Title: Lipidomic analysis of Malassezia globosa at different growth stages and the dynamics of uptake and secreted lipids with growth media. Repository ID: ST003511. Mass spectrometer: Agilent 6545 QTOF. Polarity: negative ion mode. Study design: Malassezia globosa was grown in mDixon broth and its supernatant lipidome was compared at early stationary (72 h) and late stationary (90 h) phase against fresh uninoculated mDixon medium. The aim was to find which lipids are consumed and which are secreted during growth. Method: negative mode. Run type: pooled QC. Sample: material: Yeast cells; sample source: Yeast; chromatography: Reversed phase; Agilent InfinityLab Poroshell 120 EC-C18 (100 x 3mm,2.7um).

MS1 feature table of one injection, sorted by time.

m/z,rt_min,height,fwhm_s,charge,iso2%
429.304,15.23,1.2e3,11,-,-
415.321,15.24,1.1e3,19,-,-
133.009,15.24,2.6e3,3,-,-
190.019,15.24,1.7e3,15,-,-
149.004,15.26,1.7e3,15,-,-
176.020,15.26,1.3e3,3,-,-
231.013,15.26,1.2e3,8,-,-
109.041,15.26,1.0e3,4,-,-
1026.163,15.28,1.4e3,8,-,-
335.013,15.29,1.4e3,3,-,-
221.025,15.34,1.2e3,10,-,-
246.065,15.37,1.2e3,4,-,-
182.988,15.40,1.4e3,7,-,-
459.314,15.40,1.1e3,2,-,-
558.332,15.40,1.2e3,13,-,-
281.250,15.40,1.1e3,2,-,-
175.874,15.42,1.1e3,7,-,-
529.323,15.43,1.4e3,28,-,-
142.925,15.43,1.1e3,3,-,-
235.023,15.44,1.4e3,11,-,-
129.003,15.44,1.2e3,4,-,-
175.021,15.46,1.7e3,13,-,-
156.014,15.46,1.7e3,4,-,-
193.011,15.46,1.0e3,13,-,-
160.010,15.48,1.3e3,1,-,-
255.234,15.49,1.1e3,9,-,-
113.003,15.49,1.8e3,7,-,-
175.874,15.49,1.2e3,5,-,-
119.025,15.52,1.1e3,5,-,-
118.996,15.53,1.1e3,2,-,-
116.928,15.53,1.3e3,4,-,-
132.868,15.58,1.5e3,6,-,-
875.147,15.62,2.1e3,5,1,66
142.925,15.62,1.1e3,9,-,-
415.322,15.63,1.1e3,5,-,-
532.325,15.63,1.1e3,3,-,-
165.041,15.65,3.2e3,5,-,-
560.330,15.65,1.3e3,4,-,-
1190.284,15.66,1.1e3,3,1,48
1270.293,15.66,2.0e3,4,-,-
